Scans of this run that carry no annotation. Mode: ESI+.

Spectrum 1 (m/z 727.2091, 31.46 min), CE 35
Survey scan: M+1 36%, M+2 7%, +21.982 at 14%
MZ | 287.1030 | 433.0301 | 449.0659 | 581.1785 | 594.9056
Int. | 47 | 100 | 1 | 2 | 46

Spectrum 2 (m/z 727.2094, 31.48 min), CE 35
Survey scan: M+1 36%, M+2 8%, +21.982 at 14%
MZ | 287.1191 | 432.9956 | 449.2057 | 594.4081 | 595.0142
Int. | 44 | 100 | 2 | 7 | 38

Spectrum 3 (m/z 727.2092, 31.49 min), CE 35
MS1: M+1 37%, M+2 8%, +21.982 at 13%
MZ | 287.0531 | 433.0325 | 449.0699 | 581.0413 | 594.8788
Int. | 45 | 100 | 2 | 2 | 42

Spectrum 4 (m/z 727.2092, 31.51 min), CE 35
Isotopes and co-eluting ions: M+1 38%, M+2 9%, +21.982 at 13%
MZ | 287.0370 | 432.9947 | 448.9991 | 581.2390 | 594.9456
Int. | 41 | 100 | 1 | 1 | 42

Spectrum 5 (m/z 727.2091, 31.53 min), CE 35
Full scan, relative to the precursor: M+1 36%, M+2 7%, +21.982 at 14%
MZ | 287.0816 | 433.0047 | 449.1024 | 564.8289 | 581.0126 | 594.8536
Int. | 44 | 100 | 2 | 1 | 2 | 44

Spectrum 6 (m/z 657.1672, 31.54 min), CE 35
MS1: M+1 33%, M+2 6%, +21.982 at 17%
MZ | 318.1876 | 333.0814 | 494.8914
Int. | 3 | 100 | 13

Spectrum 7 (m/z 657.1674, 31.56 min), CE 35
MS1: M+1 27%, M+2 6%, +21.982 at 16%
MZ | 318.0614 | 333.1274 | 494.9624
Int. | 3 | 100 | 13

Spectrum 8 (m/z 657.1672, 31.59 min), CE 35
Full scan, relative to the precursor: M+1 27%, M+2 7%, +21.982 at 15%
MZ | 318.1479 | 333.0897 | 494.9364
Int. | 3 | 100 | 13

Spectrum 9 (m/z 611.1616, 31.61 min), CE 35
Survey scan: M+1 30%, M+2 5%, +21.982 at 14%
MZ | 303.0690 | 448.9845 | 465.0942
Int. | 28 | 100 | 4

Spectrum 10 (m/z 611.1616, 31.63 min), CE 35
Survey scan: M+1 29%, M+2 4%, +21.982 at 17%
MZ | 303.1052 | 449.0232 | 465.0275
Int. | 26 | 100 | 5

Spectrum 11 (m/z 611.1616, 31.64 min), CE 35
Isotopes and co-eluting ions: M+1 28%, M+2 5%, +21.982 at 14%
MZ | 303.0787 | 448.9809 | 449.9091 | 465.0368
Int. | 27 | 100 | 1 | 4

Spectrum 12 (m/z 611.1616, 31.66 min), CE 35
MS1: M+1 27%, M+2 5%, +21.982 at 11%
MZ | 303.0799 | 448.9638 | 449.9814 | 465.0160
Int. | 27 | 100 | 2 | 4

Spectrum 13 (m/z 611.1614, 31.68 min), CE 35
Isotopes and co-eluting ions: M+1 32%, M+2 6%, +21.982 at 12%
MZ | 303.1269 | 448.9877 | 449.9630 | 465.1236
Int. | 27 | 100 | 2 | 4

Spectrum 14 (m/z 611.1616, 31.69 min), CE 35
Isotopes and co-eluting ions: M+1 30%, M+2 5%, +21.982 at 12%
MZ | 303.0639 | 448.9913 | 449.9528 | 465.0336
Int. | 26 | 100 | 1 | 4

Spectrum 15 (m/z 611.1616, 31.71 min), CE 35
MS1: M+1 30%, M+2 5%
MZ | 303.1010 | 449.0245 | 465.0058
Int. | 28 | 100 | 4

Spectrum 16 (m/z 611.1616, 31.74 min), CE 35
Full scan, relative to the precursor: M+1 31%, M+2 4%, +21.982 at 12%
MZ | 303.1358 | 448.9837 | 449.9451 | 465.0158
Int. | 27 | 100 | 2 | 4

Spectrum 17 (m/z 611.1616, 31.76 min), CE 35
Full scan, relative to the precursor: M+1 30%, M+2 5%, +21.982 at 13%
MZ | 303.0415 | 448.9695 | 465.0376
Int. | 26 | 100 | 5

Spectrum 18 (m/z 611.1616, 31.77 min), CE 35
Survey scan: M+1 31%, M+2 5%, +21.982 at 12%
MZ | 303.0013 | 448.9998 | 449.9583 | 464.9877
Int. | 27 | 100 | 3 | 5

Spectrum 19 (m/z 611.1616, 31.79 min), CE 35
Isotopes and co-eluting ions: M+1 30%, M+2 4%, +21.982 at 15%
MZ | 303.1367 | 448.9706 | 450.0043 | 465.0085
Int. | 25 | 100 | 1 | 10

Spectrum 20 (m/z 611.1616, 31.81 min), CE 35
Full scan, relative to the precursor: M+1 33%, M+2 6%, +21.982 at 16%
MZ | 303.1028 | 319.1420 | 449.0005 | 464.9977
Int. | 25 | 1 | 100 | 16

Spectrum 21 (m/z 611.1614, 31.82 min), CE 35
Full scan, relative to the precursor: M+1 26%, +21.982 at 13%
MZ | 303.1199 | 319.2057 | 355.1280 | 447.1161 | 448.9546 | 449.8828 | 465.0032
Int. | 29 | 3 | 2 | 1 | 100 | 2 | 42

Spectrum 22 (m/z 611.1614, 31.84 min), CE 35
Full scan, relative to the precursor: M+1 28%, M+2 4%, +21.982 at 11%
MZ | 303.1158 | 319.1747 | 355.1877 | 447.2477 | 448.9969 | 465.0157
Int. | 28 | 7 | 2 | 2 | 100 | 79

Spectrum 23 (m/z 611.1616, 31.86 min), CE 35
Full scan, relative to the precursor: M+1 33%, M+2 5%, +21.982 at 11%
MZ | 303.1379 | 319.1092 | 355.0220 | 447.1048 | 448.9503 | 464.9902
Int. | 18 | 10 | 2 | 1 | 67 | 100

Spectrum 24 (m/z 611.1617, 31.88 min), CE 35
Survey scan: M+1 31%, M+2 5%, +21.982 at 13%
MZ | 303.1016 | 319.1096 | 355.0913 | 446.9451 | 448.9540 | 464.9214
Int. | 13 | 8 | 1 | 1 | 45 | 100

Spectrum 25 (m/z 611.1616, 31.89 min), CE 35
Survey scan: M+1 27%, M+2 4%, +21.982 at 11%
MZ | 303.0631 | 319.1335 | 355.0803 | 448.9587 | 464.9064
Int. | 15 | 9 | 2 | 51 | 100

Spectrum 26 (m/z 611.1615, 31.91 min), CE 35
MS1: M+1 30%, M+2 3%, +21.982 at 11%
MZ | 303.0247 | 319.0488 | 355.0665 | 447.1256 | 448.9888 | 450.0785 | 464.9492
Int. | 28 | 11 | 2 | 2 | 93 | 1 | 100

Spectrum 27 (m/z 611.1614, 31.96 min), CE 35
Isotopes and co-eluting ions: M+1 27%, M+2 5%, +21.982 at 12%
MZ | 303.1147 | 304.0959 | 449.0156 | 449.9824 | 464.9536 | 466.0438
Int. | 23 | 5 | 100 | 21 | 9 | 1

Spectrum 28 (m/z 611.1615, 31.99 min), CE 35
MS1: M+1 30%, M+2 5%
MZ | 303.0773 | 448.9823 | 449.9881 | 465.0302
Int. | 32 | 100 | 2 | 3

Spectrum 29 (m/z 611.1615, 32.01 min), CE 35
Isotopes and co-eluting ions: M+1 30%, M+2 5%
MZ | 303.1335 | 448.9199 | 465.0343
Int. | 29 | 100 | 2

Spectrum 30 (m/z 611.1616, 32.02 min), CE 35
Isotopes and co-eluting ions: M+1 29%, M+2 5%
MZ | 303.0645 | 449.0030 | 449.9532 | 465.0695
Int. | 32 | 100 | 2 | 2

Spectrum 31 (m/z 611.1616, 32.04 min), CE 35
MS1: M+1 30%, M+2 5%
MZ | 303.1061 | 304.0473 | 448.9890 | 449.9198 | 465.0508
Int. | 32 | 1 | 100 | 3 | 2

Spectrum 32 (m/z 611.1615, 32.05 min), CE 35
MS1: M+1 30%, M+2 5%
MZ | 303.1207 | 449.0298 | 465.0491
Int. | 30 | 100 | 2

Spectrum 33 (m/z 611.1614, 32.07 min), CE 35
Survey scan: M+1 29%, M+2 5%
MZ | 303.0749 | 449.0156 | 449.9431 | 465.0323
Int. | 31 | 100 | 3 | 2

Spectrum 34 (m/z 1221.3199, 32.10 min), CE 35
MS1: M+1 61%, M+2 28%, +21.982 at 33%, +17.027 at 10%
MZ | 666.7750 | 778.1046 | 778.8716 | 834.8680 | 858.1182 | 866.9305 | 877.9764 | 878.9792 | 889.9761 | 977.9611 | 979.0122 | 989.9459 | 990.9044 | 1089.9741 | 1090.9952 | 1107.9958 | 1202.1680 | 1203.2146
Int. | 4 | 19 | 6 | 5 | 6 | 4 | 27 | 8 | 15 | 18 | 12 | 58 | 10 | 100 | 32 | 4 | 4 | 8

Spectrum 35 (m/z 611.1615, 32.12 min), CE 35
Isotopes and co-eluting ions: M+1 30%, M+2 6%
MZ | 303.0683 | 448.9569 | 450.0171 | 465.0648
Int. | 31 | 100 | 1 | 1

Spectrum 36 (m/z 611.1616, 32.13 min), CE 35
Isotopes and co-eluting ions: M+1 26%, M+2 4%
MZ | 303.0764 | 448.9666 | 450.0343 | 465.1336
Int. | 31 | 100 | 1 | 2

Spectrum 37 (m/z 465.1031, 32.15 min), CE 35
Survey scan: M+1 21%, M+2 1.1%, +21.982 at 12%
MZ | 303.1059 | 304.1395
Int. | 100 | 1

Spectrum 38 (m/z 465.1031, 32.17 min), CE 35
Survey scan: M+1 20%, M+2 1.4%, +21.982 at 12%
MZ | 303.0953
Int. | 100

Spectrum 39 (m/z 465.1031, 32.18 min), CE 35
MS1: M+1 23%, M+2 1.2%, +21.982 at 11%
MZ | 303.1054 | 303.9041
Int. | 100 | 1

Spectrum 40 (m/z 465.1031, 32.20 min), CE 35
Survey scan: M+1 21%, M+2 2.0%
MZ | 303.0581
Int. | 100

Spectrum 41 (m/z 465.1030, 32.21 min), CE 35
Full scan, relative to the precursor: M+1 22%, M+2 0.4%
MZ | 303.1235 | 303.9075
Int. | 100 | 1

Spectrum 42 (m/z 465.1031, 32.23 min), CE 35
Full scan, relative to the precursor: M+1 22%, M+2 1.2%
MZ | 303.0495
Int. | 100

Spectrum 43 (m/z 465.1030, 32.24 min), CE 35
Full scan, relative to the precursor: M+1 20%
MZ | 303.0559 | 304.1809
Int. | 100 | 1

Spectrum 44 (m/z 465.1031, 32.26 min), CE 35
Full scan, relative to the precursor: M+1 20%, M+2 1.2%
MZ | 303.0926
Int. | 100

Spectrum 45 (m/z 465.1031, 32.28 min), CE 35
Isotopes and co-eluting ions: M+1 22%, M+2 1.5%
MZ | 303.0774 | 304.0897
Int. | 100 | 1

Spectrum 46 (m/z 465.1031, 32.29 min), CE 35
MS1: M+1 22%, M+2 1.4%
MZ | 303.0635
Int. | 100

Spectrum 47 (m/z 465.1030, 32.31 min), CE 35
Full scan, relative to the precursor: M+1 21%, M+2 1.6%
MZ | 303.0847 | 303.9777
Int. | 100 | 1

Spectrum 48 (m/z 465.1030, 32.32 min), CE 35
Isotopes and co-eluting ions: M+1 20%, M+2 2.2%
MZ | 303.0410
Int. | 100

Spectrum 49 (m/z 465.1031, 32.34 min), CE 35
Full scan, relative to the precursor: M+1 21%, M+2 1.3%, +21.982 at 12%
MZ | 303.0267
Int. | 100

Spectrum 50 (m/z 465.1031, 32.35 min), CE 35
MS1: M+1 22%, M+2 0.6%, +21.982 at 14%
MZ | 303.0927
Int. | 100

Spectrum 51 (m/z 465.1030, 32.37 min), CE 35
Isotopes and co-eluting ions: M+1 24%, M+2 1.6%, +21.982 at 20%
MZ | 303.0810
Int. | 100

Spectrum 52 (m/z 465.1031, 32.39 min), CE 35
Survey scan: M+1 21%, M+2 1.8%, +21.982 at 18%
MZ | 303.1053
Int. | 100

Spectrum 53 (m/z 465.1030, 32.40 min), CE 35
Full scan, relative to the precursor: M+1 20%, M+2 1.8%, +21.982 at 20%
MZ | 303.0729 | 303.9222
Int. | 100 | 1

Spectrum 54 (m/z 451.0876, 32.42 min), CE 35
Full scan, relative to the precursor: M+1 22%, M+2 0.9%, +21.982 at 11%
MZ | 319.0642 | 320.0813
Int. | 100 | 3

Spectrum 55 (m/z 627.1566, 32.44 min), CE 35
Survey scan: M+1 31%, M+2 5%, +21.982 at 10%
MZ | 303.0962 | 447.0284 | 464.9808
Int. | 100 | 2 | 18

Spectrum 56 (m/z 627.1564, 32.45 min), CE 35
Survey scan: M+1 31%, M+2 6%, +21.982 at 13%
MZ | 303.0679 | 447.0104 | 464.9271
Int. | 100 | 1 | 18

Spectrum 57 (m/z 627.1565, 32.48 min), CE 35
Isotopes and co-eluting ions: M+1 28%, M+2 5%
MZ | 303.0771 | 447.0292 | 464.9619
Int. | 100 | 1 | 20

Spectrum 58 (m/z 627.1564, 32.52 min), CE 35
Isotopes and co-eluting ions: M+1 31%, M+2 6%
MZ | 303.1207 | 447.0173 | 464.9716
Int. | 100 | 1 | 19

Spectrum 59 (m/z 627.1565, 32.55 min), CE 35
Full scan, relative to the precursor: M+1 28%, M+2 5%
MZ | 303.0578 | 447.1685 | 464.9111
Int. | 100 | 1 | 17

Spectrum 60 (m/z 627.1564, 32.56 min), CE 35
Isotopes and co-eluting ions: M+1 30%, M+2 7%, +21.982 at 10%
MZ | 303.0707 | 464.8770
Int. | 100 | 17

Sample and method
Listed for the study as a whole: Lotus japonicus, blank sample
Mass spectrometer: LTQ-FT (Thermo Fisher Scientific)
Sample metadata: organism: Lotus japonicus; ecotype: MG-20; tissue: flower
Dataset: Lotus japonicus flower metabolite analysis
